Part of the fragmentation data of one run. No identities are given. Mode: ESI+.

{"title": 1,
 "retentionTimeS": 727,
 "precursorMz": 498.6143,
 "mzs": [89.0579, 102.0689, 106.0648, 133.0819, 155.0982, 166.0903, 221.1361, 254.1392, 298.1721, 301.8383, 331.1977, 380.8848, 491.9694, 492.2778],
 "intensities": [74, 51, 39, 30, 100, 38, 74, 27, 62, 52, 36, 35, 44, 66]}

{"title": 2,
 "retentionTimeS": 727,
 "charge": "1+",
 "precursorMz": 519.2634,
 "mzs": [124.0782, 133.0846, 145.0153, 189.0417, 233.0676, 277.0948, 459.8931, 474.5676, 474.9044, 489.2478, 489.5881, 503.9254, 504.2592, 504.5943],
 "intensities": [8, 13, 9, 12, 23, 11, 10, 8, 18, 28, 32, 100, 100, 12]}

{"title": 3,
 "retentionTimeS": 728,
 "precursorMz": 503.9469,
 "mzs": [73.0652, 133.0852, 175.0869, 243.1526, 277.8131, 293.1811, 320.1789, 351.1906, 428.2619, 483.6881, 483.9466, 489.2633, 503.9475],
 "intensities": [1, 2, 1, 1, 1, 1, 1, 1, 1, 1, 1, 1, 100]}

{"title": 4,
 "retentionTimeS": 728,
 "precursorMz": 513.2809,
 "mzs": [429.7088, 498.2559, 506.6182, 513.2829],
 "intensities": [1, 1, 1, 100]}

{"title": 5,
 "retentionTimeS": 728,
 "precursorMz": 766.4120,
 "mzs": [178.9559, 297.1834, 675.5033, 736.4290, 736.9339, 744.3870, 744.9342, 749.8492, 763.8410, 764.2307, 764.7027, 766.4114],
 "intensities": [1, 1, 2, 1, 1, 1, 1, 2, 2, 1, 1, 100]}

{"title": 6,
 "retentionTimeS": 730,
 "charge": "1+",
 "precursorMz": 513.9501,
 "mzs": [67.0143, 89.0584, 111.0427, 124.0822, 133.0848, 144.0724, 155.0694, 195.0584, 199.0979, 221.1097, 221.1282, 484.5902, 501.9215, 513.9487],
 "intensities": [4, 11, 11, 2, 4, 3, 4, 2, 2, 3, 2, 2, 3, 100]}

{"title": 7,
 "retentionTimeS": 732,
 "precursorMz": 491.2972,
 "mzs": [80.0540, 89.0576, 133.0857, 155.0975, 177.1118, 199.1256, 221.1367, 243.1518, 265.1607, 287.1771, 309.1894, 331.1997, 375.2264, 491.2983],
 "intensities": [1, 1, 2, 1, 4, 5, 5, 8, 3, 2, 2, 2, 1, 100]}

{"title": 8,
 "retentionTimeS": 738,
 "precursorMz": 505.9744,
 "mzs": [89.0591, 133.0864, 155.0996, 177.1117, 199.1254, 221.1385, 243.1515, 265.1675, 287.1763, 309.1917, 419.2498, 419.7583, 470.9489, 505.9753],
 "intensities": [2, 3, 1, 1, 3, 2, 8, 1, 1, 1, 1, 1, 1, 100]}

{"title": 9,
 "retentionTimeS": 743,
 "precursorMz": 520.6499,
 "mzs": [89.0596, 124.0823, 133.0844, 177.1097, 199.1257, 221.1399, 243.1499, 265.1635, 287.2495, 353.2165, 441.2672, 463.2861, 485.2910, 520.6511],
 "intensities": [3, 1, 3, 2, 3, 1, 4, 6, 1, 3, 1, 2, 1, 100]}

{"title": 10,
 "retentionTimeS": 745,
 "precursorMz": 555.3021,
 "mzs": [221.1379, 252.1685, 375.2304, 403.2418, 437.2298, 526.3031, 535.3377, 535.6521, 535.9890, 549.3290, 549.9701, 549.9989, 550.3103, 555.3030],
 "intensities": [1, 1, 2, 1, 2, 1, 2, 3, 2, 2, 2, 3, 2, 100]}

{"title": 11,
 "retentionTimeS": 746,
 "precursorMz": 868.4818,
 "mzs": [703.7689, 790.6352, 846.4697, 862.4508, 864.6965, 868.4888],
 "intensities": [1, 1, 1, 1, 1, 100]}

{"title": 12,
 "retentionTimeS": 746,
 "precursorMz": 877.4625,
 "mzs": [823.1563, 846.9977, 847.9848, 854.4579, 854.9509, 855.4644, 868.4213, 869.6726, 870.9230, 871.0200, 873.9918, 874.7510, 875.9381, 877.4655],
 "intensities": [3, 1, 1, 11, 2, 1, 1, 3, 3, 3, 2, 3, 1, 100]}

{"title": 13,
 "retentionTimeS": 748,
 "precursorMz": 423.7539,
 "mzs": [89.0592, 102.0662, 133.0843, 155.1001, 177.1100, 199.1248, 221.1392, 243.1541, 265.1620, 279.8416, 287.1770, 309.1908, 323.8647, 423.7587],
 "intensities": [2, 2, 2, 3, 2, 3, 6, 2, 7, 2, 2, 4, 2, 100]}

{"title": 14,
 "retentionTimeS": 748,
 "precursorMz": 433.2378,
 "mzs": [133.0856, 217.1058, 233.7861, 248.8000, 262.1293, 263.1349, 265.1621, 375.2245, 395.2227, 424.0099, 428.2189, 429.2520, 429.4964, 433.2408],
 "intensities": [2, 2, 2, 3, 2, 2, 2, 3, 3, 2, 3, 5, 4, 100]}

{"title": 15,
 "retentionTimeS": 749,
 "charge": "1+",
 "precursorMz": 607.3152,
 "mzs": [189.0435, 233.0695, 277.0961, 303.1105, 518.6025, 563.2953, 577.2976, 577.6349, 577.9658, 591.9786, 592.3131, 592.6460, 592.7820, 592.9810],
 "intensities": [5, 12, 8, 7, 6, 4, 14, 8, 8, 100, 90, 36, 4, 10]}

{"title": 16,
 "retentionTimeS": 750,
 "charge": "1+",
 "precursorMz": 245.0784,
 "mzs": [89.0595, 136.1461, 165.9831, 166.0205, 183.0082, 196.8904, 210.0250, 245.0767],
 "intensities": [33, 2, 100, 5, 14, 34, 51, 92]}

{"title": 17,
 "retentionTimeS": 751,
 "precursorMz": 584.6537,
 "mzs": [89.0602, 243.1461, 287.1727, 422.2850, 483.1360, 541.9410, 564.6735, 565.0085, 565.3188, 568.2394, 573.6511, 575.7448, 579.3470, 584.6545],
 "intensities": [2, 1, 1, 1, 1, 1, 3, 3, 1, 2, 1, 1, 1, 100]}

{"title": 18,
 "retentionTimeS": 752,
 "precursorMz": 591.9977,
 "mzs": [89.0579, 131.0684, 221.1335, 321.8356, 542.6539, 558.6460, 571.9974, 572.3321, 573.3195, 577.3019, 577.6308, 578.0303, 588.0847, 591.9999],
 "intensities": [3, 1, 1, 2, 2, 2, 4, 3, 2, 3, 1, 2, 2, 100]}

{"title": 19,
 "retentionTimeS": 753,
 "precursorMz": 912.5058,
 "mzs": [725.2303, 901.7278, 912.5126],
 "intensities": [1, 1, 100]}

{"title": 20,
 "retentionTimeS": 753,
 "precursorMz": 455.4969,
 "mzs": [383.1793, 423.0100, 429.8732, 440.2615, 444.2339, 450.4939, 450.5202, 450.7422, 451.2532, 451.5016, 451.7387, 451.7644, 451.8054, 455.4995],
 "intensities": [2, 1, 2, 1, 3, 3, 3, 2, 4, 3, 3, 2, 2, 100]}

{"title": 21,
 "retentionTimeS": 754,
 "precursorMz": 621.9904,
 "mzs": [176.0845, 497.3156, 518.8470, 591.9711, 600.6541, 601.3546, 601.6873, 606.6510, 606.9902, 607.1257, 607.3178, 611.0875, 615.5222, 621.9922],
 "intensities": [1, 2, 1, 1, 1, 2, 2, 15, 9, 1, 2, 1, 1, 100]}

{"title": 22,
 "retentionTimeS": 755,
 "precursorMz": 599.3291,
 "mzs": [300.1906, 492.7990, 562.4724, 568.0399, 579.1547, 579.3259, 579.3519, 579.6624, 580.0220, 584.6467, 585.6827, 592.3136, 594.0071, 599.3290],
 "intensities": [3, 1, 1, 1, 2, 1, 1, 2, 2, 2, 1, 1, 5, 100]}

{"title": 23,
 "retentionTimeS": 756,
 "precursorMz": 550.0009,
 "mzs": [89.0582, 117.0931, 155.1012, 175.0933, 243.1544, 265.1621, 331.7016, 428.2616, 444.2812, 533.4576, 545.4575, 545.7161, 545.9856, 550.0007],
 "intensities": [4, 2, 4, 3, 2, 3, 2, 2, 1, 3, 5, 3, 2, 100]}

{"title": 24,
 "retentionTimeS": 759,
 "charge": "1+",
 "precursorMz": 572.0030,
 "mzs": [58.0414, 67.0153, 73.0294, 73.0643, 80.0559, 89.0589, 102.0664, 121.0654, 133.0622, 133.0848, 177.1108, 331.1843, 437.2362, 519.6725],
 "intensities": [8, 24, 9, 9, 11, 100, 7, 7, 11, 51, 19, 11, 7, 8]}

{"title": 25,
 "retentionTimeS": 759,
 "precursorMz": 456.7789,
 "mzs": [89.0568, 133.0854, 221.1371, 243.1536, 265.1606, 280.1799, 287.1768, 309.1904, 320.1991, 323.8642, 353.2143, 382.9036, 452.6560, 456.7787],
 "intensities": [2, 5, 3, 5, 4, 2, 3, 5, 2, 3, 3, 2, 2, 100]}

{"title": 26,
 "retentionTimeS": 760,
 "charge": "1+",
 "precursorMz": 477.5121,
 "mzs": [67.0145, 73.0262, 73.0637, 80.0531, 89.0597, 102.0694, 111.0429, 166.0915, 174.0749, 177.1114, 241.1013, 464.9923, 466.4931, 477.5079],
 "intensities": [3, 4, 5, 4, 15, 5, 5, 7, 3, 8, 3, 3, 4, 100]}

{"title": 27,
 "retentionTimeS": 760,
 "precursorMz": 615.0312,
 "mzs": [89.0592, 117.0901, 133.0871, 177.1121, 221.1395, 232.1290, 243.1516, 256.1647, 265.1644, 398.2408, 594.6962, 596.8288, 608.6819, 615.0308],
 "intensities": [5, 3, 5, 7, 3, 5, 2, 2, 2, 2, 2, 3, 6, 100]}

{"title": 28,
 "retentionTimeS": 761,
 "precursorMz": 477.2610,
 "mzs": [89.0586, 287.1833, 309.1888, 353.2277, 364.2035, 366.2049, 462.7684, 466.4951, 472.2556, 472.2796, 472.5062, 473.2817, 473.5258, 477.2601],
 "intensities": [3, 2, 2, 2, 2, 2, 2, 2, 3, 3, 2, 2, 3, 100]}

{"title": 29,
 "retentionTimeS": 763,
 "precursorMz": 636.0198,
 "mzs": [89.0583, 321.8364, 424.9225, 590.7159, 598.6920, 614.5205, 616.0245, 616.3763, 621.3281, 621.6558, 630.3594, 634.2028, 634.2839, 636.0186],
 "intensities": [3, 4, 3, 3, 2, 1, 2, 3, 3, 2, 2, 3, 2, 100]}

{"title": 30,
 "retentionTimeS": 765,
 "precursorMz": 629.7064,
 "mzs": [67.0127, 87.0436, 89.0572, 177.1109, 243.1487, 254.1421, 265.1660, 287.6839, 296.6927, 451.2591, 564.6741, 583.8541, 623.6783, 629.7068],
 "intensities": [4, 4, 3, 5, 4, 3, 4, 3, 3, 4, 4, 3, 3, 100]}

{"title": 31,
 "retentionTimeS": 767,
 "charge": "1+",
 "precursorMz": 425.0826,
 "mzs": [89.0623, 93.0700, 115.0597, 174.0717, 175.8006, 209.0238, 264.1121, 267.7826, 319.1630, 337.0200, 381.0417, 382.0507, 415.4137, 425.0805],
 "intensities": [71, 57, 42, 88, 64, 37, 44, 49, 37, 95, 100, 46, 92, 59]}

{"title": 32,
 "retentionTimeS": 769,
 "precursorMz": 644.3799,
 "mzs": [89.0600, 99.1233, 133.0840, 232.1307, 298.1642, 549.6743, 582.3422, 629.3836, 637.1975, 638.0289, 638.3658, 640.5560, 641.8737, 644.3779],
 "intensities": [2, 2, 5, 3, 2, 3, 2, 2, 3, 4, 2, 3, 2, 100]}

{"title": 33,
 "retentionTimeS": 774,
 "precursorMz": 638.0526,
 "mzs": [80.0538, 221.1373, 243.1474, 265.1589, 463.7790, 485.2888, 507.2890, 544.8733, 621.9935, 629.9743, 631.2302, 635.0223, 636.0887, 638.0495],
 "intensities": [5, 4, 3, 3, 3, 2, 2, 4, 2, 3, 4, 3, 5, 100]}

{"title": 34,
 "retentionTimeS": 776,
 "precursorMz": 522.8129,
 "mzs": [73.0659, 89.0581, 155.0950, 199.1235, 221.1345, 243.1527, 244.1552, 287.1771, 382.8813, 419.7497, 474.2923, 485.2970, 514.6228, 522.8150],
 "intensities": [2, 2, 2, 3, 3, 3, 2, 2, 1, 1, 2, 4, 2, 100]}

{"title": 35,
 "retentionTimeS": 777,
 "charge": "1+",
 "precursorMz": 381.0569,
 "mzs": [57.0694, 133.0830, 157.0574, 170.8569, 187.0933, 193.0542, 215.0340, 235.0949, 268.9966, 281.1246, 293.0293, 298.8391, 337.0147, 363.2804],
 "intensities": [86, 100, 33, 28, 37, 83, 24, 50, 21, 34, 31, 40, 20, 39]}

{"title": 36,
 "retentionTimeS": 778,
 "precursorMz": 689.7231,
 "mzs": [89.0603, 504.3029, 587.2711, 595.2259, 649.9624, 650.0071, 681.6309, 686.0607, 686.2381, 686.7281, 687.4131, 687.7494, 689.7231],
 "intensities": [2, 2, 1, 3, 3, 1, 3, 2, 3, 1, 3, 3, 100]}

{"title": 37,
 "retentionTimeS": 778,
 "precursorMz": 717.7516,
 "mzs": [73.0649, 87.0448, 144.0731, 210.1147, 331.1658, 368.2146, 688.3950, 697.3964, 706.3825, 711.4165, 712.0773, 712.7397, 714.7852, 717.7527],
 "intensities": [2, 3, 4, 3, 1, 2, 3, 2, 3, 2, 2, 1, 3, 100]}

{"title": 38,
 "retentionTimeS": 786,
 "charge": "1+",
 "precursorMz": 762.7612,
 "mzs": [83.0481, 133.0898, 144.0846, 161.1275, 166.0920, 183.0802, 231.1341, 233.1288, 254.1391, 280.8413, 459.0086, 688.4501, 724.4769, 762.7603],
 "intensities": [4, 2, 3, 2, 2, 2, 2, 2, 2, 2, 2, 2, 3, 100]}

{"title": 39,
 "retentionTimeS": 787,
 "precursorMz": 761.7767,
 "mzs": [89.0564, 177.1154, 210.1137, 652.7784, 704.5306, 731.0196, 739.0817, 746.7152, 748.9188, 755.4351, 759.6161, 759.8495, 759.9446, 761.7753],
 "intensities": [2, 2, 1, 4, 1, 3, 3, 2, 2, 2, 3, 1, 2, 100]}

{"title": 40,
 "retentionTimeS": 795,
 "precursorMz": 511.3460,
 "mzs": [193.0442, 243.1501, 250.1740, 266.1734, 267.1725, 268.1848, 282.2085, 284.2086, 285.0829, 478.8257, 479.1630, 503.0719, 503.6842, 511.3441],
 "intensities": [4, 7, 7, 57, 13, 12, 8, 10, 5, 5, 8, 9, 16, 100]}

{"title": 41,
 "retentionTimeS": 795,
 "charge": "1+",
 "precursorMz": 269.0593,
 "mzs": [69.0653, 84.9573, 88.9751, 107.0844, 159.9368, 173.0436, 204.8858, 208.9525, 209.1498, 218.9362, 233.1085, 245.0520, 251.1440, 266.1434],
 "intensities": [50, 74, 72, 43, 85, 48, 74, 72, 35, 100, 31, 29, 38, 38]}

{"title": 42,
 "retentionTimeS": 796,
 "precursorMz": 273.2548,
 "mzs": [55.0540, 226.9051, 228.1951, 229.8948, 240.9373, 241.0601, 241.1837, 242.0040, 242.0506, 255.0155, 255.1944, 273.2546],
 "intensities": [3, 1, 18, 1, 4, 3, 1, 1, 1, 1, 3, 100]}

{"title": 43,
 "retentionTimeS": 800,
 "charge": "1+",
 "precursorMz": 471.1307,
 "mzs": [83.0614, 98.9741, 124.9917, 185.0115, 186.0114, 219.0335, 245.0475, 257.0438, 263.0580, 275.0561, 305.0640, 351.0786, 425.1256, 471.1293],
 "intensities": [8, 18, 33, 74, 8, 16, 39, 6, 5, 5, 7, 14, 100, 65]}

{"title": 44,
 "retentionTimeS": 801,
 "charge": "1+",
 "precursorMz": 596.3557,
 "mzs": [95.0822, 105.0694, 129.0539, 157.0497, 208.1663, 210.1829, 226.1744, 228.1969, 265.0990, 332.2541, 369.1716, 413.6828, 457.9443, 586.8472],
 "intensities": [5, 100, 9, 6, 5, 17, 6, 9, 7, 11, 5, 8, 8, 7]}

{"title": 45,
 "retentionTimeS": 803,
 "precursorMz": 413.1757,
 "mzs": [105.0702, 173.0546, 228.1316, 249.1442, 257.1297, 293.1202, 353.1162, 354.1095, 362.8198, 380.8709, 381.1088, 381.1549, 395.6524, 413.1758],
 "intensities": [26, 1, 4, 2, 3, 5, 5, 5, 2, 4, 1, 1, 1, 100]}

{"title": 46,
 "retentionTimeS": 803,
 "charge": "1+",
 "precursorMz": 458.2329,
 "mzs": [81.0317, 87.0446, 105.0684, 130.9962, 171.0283, 264.0847, 268.9009, 290.0971, 338.0981, 383.1581, 390.9961, 413.1719, 414.2494, 417.9019],
 "intensities": [20, 13, 100, 25, 18, 12, 32, 20, 12, 14, 18, 26, 23, 15]}

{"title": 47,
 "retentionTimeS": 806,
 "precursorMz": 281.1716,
 "mzs": [138.0548, 237.0883, 242.0408, 248.9216, 248.9637, 248.9845, 249.0210, 249.0443, 250.9633, 263.0234, 272.8978, 281.1717],
 "intensities": [1, 1, 3, 3, 2, 2, 2, 3, 1, 1, 1, 100]}

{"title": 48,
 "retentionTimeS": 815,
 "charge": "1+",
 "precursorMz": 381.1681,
 "mzs": [58.0645, 81.0684, 152.8842, 205.0185, 209.1104, 235.0996, 237.0708, 261.0724, 290.1769, 321.1628, 328.8628, 349.1683, 363.2039, 381.1667],
 "intensities": [8, 10, 6, 8, 7, 6, 8, 7, 9, 9, 7, 8, 8, 100]}

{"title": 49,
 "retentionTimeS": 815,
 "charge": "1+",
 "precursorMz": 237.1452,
 "mzs": [57.0669, 84.9578, 123.0252, 149.0211, 156.9880, 158.9900, 172.9318, 172.9655, 172.9896, 173.9428, 192.9330, 204.8950, 207.0659, 219.1377],
 "intensities": [46, 47, 66, 93, 33, 91, 68, 40, 47, 46, 39, 63, 100, 41]}

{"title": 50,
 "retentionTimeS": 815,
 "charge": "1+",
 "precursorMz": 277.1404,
 "mzs": [84.9595, 95.0876, 133.0663, 143.9900, 161.8977, 203.0878, 212.8248, 215.9407, 226.9051, 226.9581, 233.1447, 259.0650, 259.1236, 277.1418],
 "intensities": [35, 15, 47, 23, 22, 19, 17, 30, 83, 75, 62, 27, 78, 100]}

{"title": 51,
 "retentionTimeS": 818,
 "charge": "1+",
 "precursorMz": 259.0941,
 "mzs": [56.9654, 95.8790, 109.0627, 145.1040, 190.9072, 190.9363, 194.9333, 195.0566, 208.0305, 210.1042, 214.1391, 222.9552, 227.0358, 229.8987],
 "intensities": [42, 22, 56, 37, 39, 51, 82, 20, 52, 69, 57, 100, 27, 13]}

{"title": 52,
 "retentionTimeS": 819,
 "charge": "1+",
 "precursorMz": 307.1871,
 "mzs": [140.1414, 154.8916, 174.9888, 189.0203, 198.9380, 224.9467, 226.9880, 233.1503, 234.0652, 244.9874, 247.0001, 256.9169, 256.9462, 307.1883],
 "intensities": [16, 9, 5, 7, 10, 7, 7, 8, 6, 10, 15, 13, 5, 100]}

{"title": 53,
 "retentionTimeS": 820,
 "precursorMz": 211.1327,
 "mzs": [80.9479, 105.0658, 175.9357, 178.9543, 192.9834, 211.1307],
 "intensities": [19, 11, 7, 8, 2, 100]}

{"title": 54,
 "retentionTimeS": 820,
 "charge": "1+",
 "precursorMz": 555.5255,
 "mzs": [256.2624, 281.2622, 282.2601, 283.2607, 555.5262],
 "intensities": [11, 4, 100, 2, 86]}

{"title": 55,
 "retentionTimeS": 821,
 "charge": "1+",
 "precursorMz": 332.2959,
 "mzs": [71.0855, 88.9787, 103.0953, 230.2430, 256.2625, 267.0878, 274.2781, 281.9627, 282.2586, 283.2631, 296.2382, 300.2666, 314.2892, 332.2951],
 "intensities": [4, 5, 4, 6, 17, 4, 3, 3, 100, 5, 5, 6, 5, 81]}

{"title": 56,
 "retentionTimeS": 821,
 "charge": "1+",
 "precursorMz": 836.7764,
 "mzs": [81.0348, 183.0995, 227.1406, 282.2574, 283.2623, 406.2650, 407.2739, 511.9857, 517.1431, 537.5090, 538.5103, 541.3257, 554.1804, 836.7766],
 "intensities": [3, 1, 1, 13, 3, 2, 1, 2, 1, 6, 2, 1, 1, 100]}

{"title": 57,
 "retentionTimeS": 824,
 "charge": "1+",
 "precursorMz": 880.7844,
 "mzs": [114.0721, 281.2650, 282.2594, 283.2643, 296.2514, 409.2355, 555.5229, 581.5211, 582.5223, 607.5168, 834.6125, 862.7734, 863.7737, 880.7836],
 "intensities": [10, 13, 100, 11, 7, 6, 5, 38, 10, 13, 5, 25, 5, 25]}

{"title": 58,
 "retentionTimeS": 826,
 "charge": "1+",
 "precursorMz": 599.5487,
 "mzs": [172.1104, 281.2621, 282.2592, 282.3189, 283.2631, 300.2893, 326.2844, 327.2881, 581.5226, 599.5515],
 "intensities": [3, 4, 100, 3, 7, 7, 25, 2, 2, 58]}

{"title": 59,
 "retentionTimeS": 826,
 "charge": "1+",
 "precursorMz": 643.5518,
 "mzs": [57.0679, 256.2612, 274.2724, 281.2629, 282.2597, 283.2632, 300.2707, 325.2882, 326.2840, 327.2878, 344.2964, 370.2756, 607.5172, 625.5465],
 "intensities": [3, 14, 6, 4, 41, 4, 5, 4, 100, 9, 16, 16, 20, 10]}

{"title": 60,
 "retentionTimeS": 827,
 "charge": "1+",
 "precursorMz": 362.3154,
 "mzs": [102.0884, 114.0707, 130.0827, 146.1159, 256.2608, 257.2617, 300.2889, 318.3078, 326.2843, 344.2979, 345.2959],
 "intensities": [4, 6, 3, 4, 37, 3, 100, 4, 20, 25, 7]}

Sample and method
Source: Mus musculus
MS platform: 6545 Q-TOF LC/MS
Preparation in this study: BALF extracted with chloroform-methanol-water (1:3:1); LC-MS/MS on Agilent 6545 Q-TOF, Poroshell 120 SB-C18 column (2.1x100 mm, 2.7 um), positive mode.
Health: ARDS model
Material: bronchoalveolar lavage fluid
Extract: chloroform-methanol-water (1:3:1)
Latitude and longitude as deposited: 40.00 N, 83.02 W
Treatment: sham (no EV treatment)
Project: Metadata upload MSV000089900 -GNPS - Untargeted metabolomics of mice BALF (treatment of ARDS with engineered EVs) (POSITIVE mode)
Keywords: BALF, Mouse, ARDS, Extracellular vesicles
